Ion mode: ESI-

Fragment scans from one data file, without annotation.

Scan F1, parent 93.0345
65.014 17
70.124 100
78.231 16

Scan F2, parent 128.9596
53.932 90
56.050 79
70.077 100
102.877 79

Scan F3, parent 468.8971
51.364 5
61.216 5
68.878 100
82.873 5
147.029 5
245.450 4

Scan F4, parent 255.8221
52.164 2
54.321 2
54.851 2
94.758 2
131.680 2
219.845 100

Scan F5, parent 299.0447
54.012 3
175.102 2
196.049 2
217.035 3
299.044 100

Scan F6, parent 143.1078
70.144 100
76.057 21
97.266 20
132.569 19
136.168 19
141.464 21

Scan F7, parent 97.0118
78.959 100

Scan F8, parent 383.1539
70.071 6
96.960 95
383.154 100

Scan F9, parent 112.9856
50.957 19
68.994 100
102.989 3
106.015 12

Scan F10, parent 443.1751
69.979 2
96.960 100
443.175 36

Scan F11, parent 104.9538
53.493 9
66.987 10
69.187 100
79.639 11
97.157 9

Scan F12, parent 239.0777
69.902 3
76.970 2
152.967 7
183.913 3
203.056 8
221.067 100
223.046 3
239.078 16

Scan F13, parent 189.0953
61.988 14
67.988 5
68.983 69
78.919 15
85.997 5
91.022 16
97.093 5
100.953 20
129.074 7
132.917 30
140.922 4
143.865 100
145.106 10
160.892 6
161.876 10
171.085 4
173.064 95
174.922 4
189.095 31

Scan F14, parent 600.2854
96.960 100
600.286 35

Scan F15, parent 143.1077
69.812 100
79.449 13
87.998 15
137.534 12
137.855 15

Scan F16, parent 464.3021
68.903 4
96.960 100

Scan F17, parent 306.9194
59.013 93
69.997 66
70.074 58
89.024 69
92.928 66
145.098 100
220.998 55
262.888 56

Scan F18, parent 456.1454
62.076 3
69.042 49
95.032 3
111.904 4
153.988 3
159.049 3
255.033 4
256.039 15
257.048 13
283.062 12
327.054 20
336.266 3
369.102 27
386.910 4
397.129 8
456.147 100

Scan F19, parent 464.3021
68.904 27
96.960 100

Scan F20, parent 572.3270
57.983 1
69.965 7
69.973 4
80.965 1
106.981 2
124.007 7
145.825 1
316.677 1
572.327 100

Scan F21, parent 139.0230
94.917 2
108.021 4
109.025 72
139.023 100

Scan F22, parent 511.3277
72.087 100
77.882 98
93.051 88
101.874 88
201.161 87
349.831 86
387.698 93
407.283 85
484.917 85

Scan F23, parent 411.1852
96.960 100
411.185 56

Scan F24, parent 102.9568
52.006 7
67.040 66
74.024 13
74.962 100
102.957 11

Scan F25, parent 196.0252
57.079 4
61.988 30
96.961 22
105.067 5
109.066 4
112.956 17
124.956 5
134.865 7
135.008 22
140.951 35
148.942 5
152.905 6
153.019 9
160.842 80
181.001 100
196.025 32

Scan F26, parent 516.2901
68.912 22
106.980 1
124.007 2
126.003 2
168.085 1
275.158 1
329.209 1
440.363 1
516.286 100

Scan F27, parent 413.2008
68.893 3
96.960 100
413.201 66

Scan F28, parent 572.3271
79.957 3
173.909 3
201.784 2
202.165 2
271.982 2
356.327 2
514.284 4
572.326 100

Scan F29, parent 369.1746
96.960 100
369.175 71

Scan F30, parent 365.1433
70.441 8
96.960 100
365.144 45

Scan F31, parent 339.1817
68.896 100
99.925 5
134.033 4
313.228 4

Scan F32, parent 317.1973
59.013 100
60.153 4
70.135 18
82.257 5
124.548 5
276.092 4

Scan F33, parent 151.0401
53.713 5
54.095 5
64.376 6
65.621 5
69.768 40
91.744 5
101.305 5
107.050 100
151.040 11

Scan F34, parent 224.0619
68.914 3
68.942 3
79.957 10
96.960 100
224.062 74

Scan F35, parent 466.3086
74.024 78
75.028 19
402.295 2
404.307 4
466.308 100

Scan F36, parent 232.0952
67.954 17
70.024 100
83.050 75
86.090 16
148.853 17

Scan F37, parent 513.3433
66.036 42
75.009 41
94.020 40
96.960 100
112.854 44
126.854 44
126.895 44
129.030 44
176.038 36
199.165 40
225.776 35
263.710 35
282.023 41
303.344 41
330.254 42
464.897 43
467.336 49

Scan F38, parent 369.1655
96.960 52
98.955 100
98.964 18

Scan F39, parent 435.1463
69.089 7
96.960 100
367.159 96

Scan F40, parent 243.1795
67.018 3
116.911 4
120.119 3
182.162 12
226.153 46
243.180 100

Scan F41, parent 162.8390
58.952 1
59.013 1
70.084 2
101.023 1
102.106 1
105.891 1
162.839 100

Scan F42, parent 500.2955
186.109 1
263.025 1
378.069 1
449.682 1
500.291 100

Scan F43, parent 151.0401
50.605 14
50.982 13
60.424 14
69.873 100
81.547 18
84.040 12
87.632 12
101.803 14

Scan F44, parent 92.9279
56.743 9
61.102 9
69.747 67
87.828 9
92.928 100

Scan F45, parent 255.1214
59.013 80
108.991 4
187.134 100
219.845 7
237.150 40
255.121 4

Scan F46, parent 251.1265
54.080 1
68.976 9
96.960 1
132.005 1
183.139 20
195.101 1
203.106 8
221.116 1
223.132 19
225.148 1
251.126 100

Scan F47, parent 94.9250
70.736 18
79.851 3
94.925 100

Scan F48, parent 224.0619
68.964 2
96.960 100
224.061 65

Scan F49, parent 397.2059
79.957 5
96.960 100
397.206 64

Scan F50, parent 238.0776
79.957 9
96.960 100
238.077 56

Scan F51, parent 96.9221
78.959 100
